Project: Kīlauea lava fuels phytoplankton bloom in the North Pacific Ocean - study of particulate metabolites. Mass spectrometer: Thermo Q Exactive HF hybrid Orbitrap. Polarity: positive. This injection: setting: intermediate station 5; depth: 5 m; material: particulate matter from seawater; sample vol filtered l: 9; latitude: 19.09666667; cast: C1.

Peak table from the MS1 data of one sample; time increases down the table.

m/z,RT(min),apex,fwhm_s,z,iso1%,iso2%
300.217,7.92,1.1e5,3,1,19,-
195.138,7.92,9.2e4,3,-,-,-
102.092,7.92,6.7e4,5,-,-,-
111.522,7.92,6.1e4,9,-,-,-
277.141,7.92,4.6e4,4,-,-,-
272.186,7.93,2.7e5,3,1,18,-
208.596,7.93,5.9e4,3,-,-,-
183.988,7.93,4.8e4,5,-,-,-
218.157,7.94,3.6e4,2,-,-,-
353.157,7.94,3.8e4,2,-,-,-
101.980,7.95,3.3e4,209,-,-,-
169.009,7.95,7.5e4,14,-,-,-
200.991,7.95,4.9e4,5,-,-,-
348.202,7.95,3.9e4,3,-,-,-
198.185,7.96,3.0e5,3,1,12,-
266.173,7.96,3.0e5,3,1,15,-
163.148,7.96,6.7e4,3,-,-,-
222.605,7.96,6.7e4,21,-,-,-
182.599,7.96,6.2e4,2,-,-,-
289.248,7.96,2.3e5,3,1,15,-
180.175,7.96,1.8e5,3,-,-,-
245.175,7.96,8.3e4,2,-,-,-
208.170,7.96,5.0e4,2,-,-,-
197.020,7.96,4.8e4,5,-,-,-
209.077,7.97,7.8e4,13,-,-,-
181.159,7.97,7.0e4,3,-,-,-
209.154,7.97,4.1e4,4,-,-,-
227.164,7.97,3.3e4,3,-,-,-
111.021,7.97,5.2e5,5,-,-,-
358.175,7.98,7.2e4,3,-,-,-
236.085,7.98,5.4e4,2,-,-,-
218.157,7.98,4.3e4,34,-,-,-
243.159,7.98,3.8e4,2,-,-,-
188.563,7.99,1.9e5,3,2,12,-
124.045,7.99,7.2e4,2,-,-,-
195.102,7.99,4.3e4,26,-,-,-
200.033,7.99,3.4e4,31,-,-,-
156.991,8.00,1.9e5,2,-,-,-
231.159,8.00,1.0e5,3,-,-,-
351.159,8.00,6.1e4,2,-,-,-
200.991,8.00,4.7e4,12,-,-,-
167.143,8.00,3.8e4,3,-,-,-
149.133,8.00,3.4e4,4,-,-,-
213.148,8.00,3.4e4,5,-,-,-
102.092,8.01,6.8e4,2,-,-,-
196.596,8.01,4.3e4,2,-,-,-
99.014,8.01,3.8e4,9,-,-,-
197.020,8.02,3.9e4,2,-,-,-
156.991,8.02,1.9e5,4,-,-,-
223.096,8.03,9.9e4,4,-,-,-
150.027,8.03,3.3e4,10,-,-,-
188.563,8.03,2.1e5,2,-,-,-
95.049,8.04,2.2e5,1,-,-,-
183.988,8.04,4.3e4,12,-,-,-
102.092,8.04,6.7e4,1,-,-,-
99.014,8.04,3.8e4,17,-,-,-
123.547,8.07,4.4e4,20,-,-,-
197.020,8.07,4.5e4,4,-,-,-
181.048,8.08,1.5e5,28,-,-,-
102.092,8.08,6.2e4,2,-,-,-
102.042,8.08,5.9e4,8,-,-,-
167.999,8.09,1.5e5,430,-,-,-
111.021,8.09,4.7e5,2,-,-,-
156.991,8.09,1.9e5,2,-,-,-
124.041,8.10,2.3e5,15,-,-,-
181.048,8.11,1.1e5,1,-,-,-
111.522,8.11,3.7e4,3,-,-,-
95.050,8.11,2.3e5,4,-,-,-
249.185,8.11,4.5e4,6,-,-,-
111.021,8.12,5.0e5,2,-,-,-
156.991,8.12,2.0e5,3,-,-,-
111.092,8.13,6.7e4,2,-,-,-
150.996,8.13,4.2e4,15,-,-,-
267.195,8.13,1.0e5,3,-,-,-
102.026,8.14,5.4e4,29,-,-,-
188.563,8.15,1.9e5,7,-,-,-
222.607,8.15,5.1e4,7,-,-,-
295.227,8.15,6.2e4,3,-,-,-
179.107,8.15,3.5e4,49,-,-,-
95.050,8.17,2.4e5,2,-,-,-
199.988,8.18,7.8e5,58,-,-,-
188.563,8.18,2.1e5,3,-,-,-
209.077,8.18,7.4e4,3,-,-,-
187.126,8.18,3.7e4,5,-,-,-
111.021,8.18,5.3e5,3,-,-,-
124.043,8.18,1.9e5,3,-,-,-
124.045,8.18,7.6e4,2,-,-,-
197.020,8.18,5.3e4,5,-,-,-
199.169,8.19,6.3e4,3,-,-,-
181.159,8.19,4.4e4,2,-,-,-
117.028,8.19,4.3e4,3,-,-,-
95.049,8.19,2.1e5,1,-,-,-
181.090,8.19,1.0e5,22,-,-,-
103.532,8.19,5.4e4,22,-,-,-
313.237,8.19,3.8e4,2,-,-,-
102.092,8.20,8.1e4,4,-,-,-
331.248,8.20,6.4e4,3,-,-,-
200.991,8.20,4.2e4,7,-,-,-
183.988,8.20,3.9e4,1,-,-,-
304.690,8.21,3.5e4,46,-,-,-
95.044,8.21,4.3e5,39,-,-,-
181.048,8.21,1.5e5,9,-,-,-
222.605,8.21,6.3e4,3,-,-,-
128.107,8.21,3.6e4,105,-,-,-
181.041,8.21,3.5e4,16,-,-,-
156.991,8.22,1.9e5,3,-,-,-
102.092,8.22,6.1e4,1,-,-,-
116.053,8.23,1.5e5,24,-,-,-
95.050,8.24,2.5e5,3,-,-,-
102.042,8.24,5.4e4,13,-,-,-
141.983,8.24,4.9e4,16,-,-,-
156.991,8.24,1.7e5,2,-,-,-
285.137,8.24,9.7e4,20,-,-,-
169.009,8.24,7.0e4,59,-,-,-
340.090,8.24,3.3e4,16,-,-,-
183.139,8.25,1.4e5,25,-,-,-
197.020,8.25,5.1e4,5,-,-,-
113.518,8.25,3.9e4,19,-,-,-
102.092,8.25,6.6e4,3,-,-,-
111.522,8.25,4.8e4,7,-,-,-
180.575,8.25,3.7e4,11,-,-,-
209.077,8.26,8.5e4,3,-,-,-
92.523,8.26,3.4e4,21,-,-,-
111.021,8.26,5.0e5,6,-,-,-
225.196,8.26,3.4e5,20,1,14,-
222.606,8.26,6.2e4,5,-,-,-
223.162,8.27,2.7e5,25,-,-,-
156.991,8.27,1.9e5,3,-,-,-
183.136,8.28,6.3e4,12,-,-,-
184.133,8.28,5.1e4,20,-,-,-
325.125,8.28,3.4e4,18,-,-,-
260.555,8.29,3.8e4,3,-,-,-
224.166,8.30,3.8e4,22,-,-,-
230.248,8.30,3.5e4,13,-,-,-
225.148,8.30,3.5e4,16,-,-,-
209.077,8.31,8.6e4,3,-,-,-
172.115,8.31,4.7e4,24,-,-,-
179.014,8.31,4.0e4,14,-,-,-
111.021,8.33,5.0e5,10,-,-,-
188.563,8.33,2.0e5,2,-,-,-
181.048,8.33,1.6e5,25,-,-,-
102.092,8.33,6.4e4,4,-,-,-
156.991,8.35,1.9e5,3,-,-,-
120.024,8.35,4.8e4,33,-,-,-
110.519,8.36,1.3e5,275,-,-,-
103.032,8.38,2.0e5,122,-,-,-
183.136,8.38,6.2e4,8,-,-,-
111.522,8.38,4.4e4,5,-,-,-
209.077,8.39,1.0e5,6,-,-,-
197.020,8.39,6.0e4,7,-,-,-
183.988,8.39,3.8e4,3,-,-,-
102.092,8.39,7.6e4,4,-,-,-
222.605,8.39,6.2e4,12,-,-,-
200.991,8.39,4.6e4,17,-,-,-
141.983,8.40,4.9e4,4,-,-,-
229.199,8.41,4.9e4,9,-,-,-
156.991,8.42,1.8e5,4,-,-,-
102.042,8.42,6.0e4,9,-,-,-
111.522,8.44,4.7e4,4,-,-,-
235.133,8.44,3.3e4,3,-,-,-
109.042,8.44,8.8e4,90,-,-,-
217.122,8.44,4.2e4,2,-,-,-
450.270,8.44,4.1e4,3,-,-,-
101.769,8.44,3.6e4,16,-,-,-
102.301,8.44,3.3e4,20,-,-,-
415.233,8.45,4.4e4,3,-,-,-
183.988,8.45,3.8e4,2,-,-,-
156.991,8.45,1.9e5,3,-,-,-
268.154,8.45,3.3e4,11,-,-,-
111.021,8.47,4.7e5,3,-,-,-
228.196,8.47,3.0e5,9,-,-,-
209.077,8.48,8.2e4,6,-,-,-
111.021,8.49,4.6e5,3,-,-,-
188.563,8.49,2.1e5,1,-,-,-
265.180,8.49,8.9e4,3,-,-,-
95.050,8.50,2.1e5,6,1,9,-
102.042,8.51,6.0e4,11,-,-,-
109.023,8.51,4.6e5,487,-,-,-
183.988,8.51,3.7e4,5,-,-,-
269.211,8.52,1.2e5,7,-,-,-
124.042,8.53,1.8e5,3,-,-,-
172.170,8.54,5.8e4,3,-,-,-
102.092,8.55,8.2e4,7,-,-,-
111.021,8.55,4.4e5,1,-,-,-
188.563,8.55,1.9e5,6,-,-,-
276.015,8.55,1.0e5,6,-,-,-
209.077,8.56,8.9e4,7,-,-,-
111.522,8.56,5.5e4,7,-,-,-
141.983,8.56,4.7e4,39,-,-,-
235.133,8.57,4.6e4,5,-,-,-
197.020,8.58,5.3e4,13,-,-,-
258.206,8.59,6.3e4,3,-,-,-
222.606,8.59,6.0e4,3,-,-,-
240.196,8.59,6.2e4,3,-,-,-
328.164,8.59,4.1e4,3,-,-,-
218.157,8.59,3.6e4,6,-,-,-
336.869,8.60,3.6e4,19,-,-,-
156.991,8.61,1.7e5,2,-,-,-
115.958,8.61,6.3e4,84,-,-,-
271.003,8.61,5.6e4,9,-,-,-
111.522,8.61,4.2e4,2,-,-,-
284.041,8.61,4.1e4,4,-,-,-
356.243,8.61,5.9e4,3,-,-,-
311.185,8.62,7.2e5,3,1,18,-
333.167,8.62,6.5e4,3,-,-,-
255.123,8.62,5.5e4,4,-,-,-
209.117,8.62,3.7e4,5,-,-,-
334.222,8.62,3.4e4,2,-,-,-
245.175,8.62,1.2e5,3,-,-,-
317.196,8.62,7.9e4,2,-,-,-
237.112,8.62,4.7e4,3,-,-,-
200.991,8.62,4.0e4,9,-,-,-
199.169,8.62,3.5e4,39,-,-,-
111.021,8.63,4.9e5,17,-,-,-
95.050,8.63,2.0e5,8,-,-,-
365.175,8.63,7.7e4,2,-,-,-
203.604,8.63,5.4e4,2,-,-,-
183.091,8.63,4.7e4,2,-,-,-
227.164,8.63,3.5e4,3,-,-,-
181.159,8.63,3.3e4,4,-,-,-
197.020,8.65,4.4e4,3,-,-,-
111.522,8.65,4.7e4,3,-,-,-
183.988,8.65,3.5e4,2,-,-,-
331.248,8.66,5.0e4,4,-,-,-
295.227,8.67,4.0e4,4,-,-,-
183.988,8.67,3.5e4,2,-,-,-
102.092,8.67,6.9e4,4,-,-,-
181.048,8.68,1.4e5,3,-,-,-
197.020,8.68,5.5e4,2,-,-,-
357.168,8.68,3.6e4,2,-,-,-
141.022,8.68,3.4e4,56,-,-,-
167.070,8.69,5.0e4,3,-,-,-
156.991,8.70,1.8e5,5,-,-,-
111.023,8.71,3.3e4,6,-,-,-
343.296,8.71,1.3e5,3,-,-,-
102.092,8.71,8.1e4,4,-,-,-
124.045,8.71,5.7e4,1,-,-,-
209.077,8.73,8.1e4,12,-,-,-
277.180,8.73,7.0e4,4,-,-,-
197.020,8.73,5.0e4,6,-,-,-
147.008,8.73,3.6e4,128,-,-,-
166.159,8.74,3.6e4,3,-,-,-
95.050,8.74,1.7e5,3,-,-,-
387.180,8.76,1.8e5,3,1,25,-
404.207,8.76,1.3e5,3,1,25,-
432.238,8.76,7.9e4,3,1,31,-
222.606,8.76,5.9e4,9,-,-,-
167.070,8.77,6.9e4,5,-,-,-
156.991,8.78,1.8e5,3,-,-,-
167.070,8.79,6.0e4,2,-,-,-
188.563,8.80,1.8e5,14,-,-,-
195.102,8.80,1.6e5,17,1,14,-
269.211,8.80,4.7e4,2,-,-,-
95.050,8.81,1.8e5,4,-,-,-
102.092,8.81,7.0e4,4,-,-,-
113.518,8.82,4.6e4,7,-,-,-
213.185,8.82,3.3e4,3,-,-,-
183.988,8.82,4.0e4,9,-,-,-
167.070,8.83,6.2e4,2,-,-,-
304.690,8.83,3.3e4,19,-,-,-
125.038,8.83,2.1e5,41,-,-,-
115.060,8.83,3.3e4,2,-,-,-
95.050,8.84,1.6e5,1,1,12,-
114.017,8.84,3.6e4,14,-,-,-
95.044,8.84,3.4e5,3,-,-,-
141.014,8.84,8.9e4,347,-,-,-
167.070,8.85,6.3e4,6,-,-,-
288.253,8.85,3.5e4,5,-,-,-
169.017,8.85,4.5e4,254,-,-,-
131.035,8.85,3.3e4,3,-,-,-
102.092,8.86,6.7e4,2,-,-,-
197.020,8.86,5.4e4,6,-,-,-
124.041,8.86,1.7e5,20,-,-,-
180.544,8.86,3.4e4,12,-,-,-
222.606,8.87,5.4e4,2,-,-,-
209.077,8.88,8.4e4,6,-,-,-
104.031,8.88,5.9e5,495,-,-,-
111.522,8.88,4.8e4,11,-,-,-
156.991,8.89,1.8e5,11,-,-,-
200.991,8.89,4.5e4,20,-,-,-
102.043,8.90,3.9e4,2,-,-,-
295.190,8.90,1.1e5,3,1,17,-
277.180,8.90,9.4e4,3,1,19,-
230.248,8.90,7.1e4,5,-,-,-
95.050,8.91,1.7e5,9,-,-,-
183.988,8.91,4.1e4,6,-,-,-
111.021,8.92,4.7e5,5,-,-,-
101.769,8.92,3.6e4,24,-,-,-
102.301,8.92,3.4e4,23,-,-,-
307.227,8.94,3.9e4,2,-,-,-
309.170,8.94,3.4e4,3,-,-,-
102.042,8.95,6.5e4,5,-,-,-
122.558,8.95,3.4e4,4,-,-,-
244.227,8.95,7.1e4,4,-,-,-
188.563,8.96,1.5e5,3,-,-,-
124.045,8.96,4.5e4,2,-,-,-
267.195,8.96,4.5e4,4,-,-,-
102.092,8.97,6.6e4,2,-,-,-
192.096,8.97,6.5e5,3,1,12,5
193.102,8.97,2.6e5,3,1,14,-
315.188,8.97,1.8e5,3,1,30,-
359.243,8.97,1.7e5,3,1,37,-
249.148,8.97,6.4e4,3,-,-,-
311.185,8.97,5.7e4,3,-,-,-
135.097,8.98,7.6e5,3,1,13,-
313.179,8.98,2.2e5,3,-,-,-
136.100,8.98,8.6e4,3,-,-,-
276.989,8.98,5.3e4,60,-,-,-
164.101,8.98,4.6e4,2,-,-,-
183.988,8.98,3.7e4,6,-,-,-
134.090,8.99,1.4e5,2,-,-,-
231.138,8.99,9.0e4,3,-,-,-
209.077,8.99,7.1e4,2,-,-,-
222.605,8.99,6.1e4,7,-,-,-
197.020,8.99,5.1e4,6,-,-,-
355.175,8.99,4.4e4,4,-,-,-
115.059,8.99,4.1e4,8,-,-,-
268.179,8.99,3.7e4,3,-,-,-
102.092,8.99,6.6e4,2,-,-,-
191.089,8.99,3.3e4,3,-,-,-
111.021,9.00,4.3e5,2,-,-,-
307.096,9.00,9.9e4,3,-,-,-
111.522,9.00,5.5e4,4,-,-,-
156.991,9.01,1.8e5,2,-,-,-
111.522,9.02,4.5e4,5,-,-,-
221.077,9.02,9.7e4,8,-,-,-
129.555,9.02,7.2e4,42,-,-,-
269.211,9.02,3.3e4,3,-,-,-
111.020,9.03,4.6e5,5,-,-,-
102.042,9.03,6.1e4,6,-,-,-
95.050,9.03,1.8e5,6,-,-,-
209.077,9.03,7.7e4,4,-,-,-
119.086,9.04,3.3e4,4,-,-,-
102.092,9.05,7.8e4,5,-,-,-
102.026,9.05,6.0e4,29,-,-,-
172.956,9.05,4.9e5,238,-,-,-
147.031,9.05,4.9e5,502,-,-,-
131.035,9.05,3.9e4,13,-,-,-
274.511,9.05,3.3e4,4,-,-,-
123.081,9.05,3.3e4,67,-,-,-
157.028,9.06,2.5e5,367,-,-,-
103.956,9.06,1.8e5,5,-,-,-
91.028,9.06,5.0e4,9,-,-,-
196.017,9.07,8.2e5,462,-,-,-
143.011,9.07,3.0e5,398,-,-,-
113.036,9.07,1.4e5,24,-,-,-
273.105,9.07,1.0e5,2,-,-,-
275.450,9.07,1.0e5,3,-,-,-
222.605,9.07,8.6e4,4,-,-,-
256.263,9.07,7.5e4,4,-,-,-
296.256,9.07,6.5e4,3,-,-,-
214.986,9.07,5.3e4,101,-,-,-
274.035,9.07,5.2e4,3,-,-,-
112.037,9.07,4.6e4,7,-,-,-
169.046,9.07,3.3e4,13,-,-,-
194.021,9.07,6.3e4,100,-,-,-
292.959,9.07,5.9e4,186,-,-,-
200.991,9.07,4.0e4,6,-,-,-
111.541,9.08,4.3e5,27,-,-,-
95.049,9.08,1.5e5,1,-,-,-
277.281,9.08,4.1e4,3,-,-,-
157.987,9.08,4.2e4,32,-,-,-
182.136,9.09,2.2e5,80,-,-,-
224.012,9.09,1.2e5,359,-,-,-
186.222,9.09,1.1e5,5,-,-,-
209.076,9.09,9.0e4,3,-,-,-
111.538,9.09,7.0e4,8,-,-,-
115.059,9.09,3.5e4,10,-,-,-
225.029,9.09,2.4e5,476,-,-,-
104.009,9.09,4.5e4,143,-,-,-
156.991,9.10,1.8e5,6,-,-,-
197.020,9.10,5.6e4,13,-,-,-
141.983,9.10,4.3e4,6,-,-,-
95.044,9.11,3.5e5,53,-,-,-
110.521,9.11,1.8e5,353,-,-,-
102.092,9.11,7.6e4,3,-,-,-
111.522,9.11,5.1e4,10,-,-,-
183.988,9.11,3.4e4,3,-,-,-
102.026,9.12,6.4e4,6,-,-,-
111.021,9.12,4.5e5,7,-,-,-
382.056,9.12,3.3e4,4,-,-,-
272.222,9.13,1.2e5,3,-,-,-
209.077,9.13,9.3e4,2,-,-,-
254.211,9.13,8.9e4,3,-,-,-
103.038,9.13,9.3e4,211,-,-,-
116.144,9.14,5.1e4,23,-,-,-
376.259,9.14,4.0e4,2,-,-,-
209.573,9.15,3.7e4,46,-,-,-
209.154,9.16,3.3e4,33,-,-,-
188.563,9.16,2.9e5,4,-,-,-
228.232,9.16,5.0e4,9,-,-,-
190.058,9.16,4.8e4,16,-,-,-
227.200,9.16,4.6e4,4,-,-,-
209.077,9.17,1.2e5,3,-,-,-
102.092,9.17,8.8e4,3,-,-,-
125.045,9.17,5.2e4,18,-,-,-
120.024,9.17,3.9e4,19,-,-,-
317.091,9.17,3.4e4,19,-,-,-
195.088,9.17,3.4e4,47,-,-,-
274.089,9.17,6.5e4,11,-,-,-
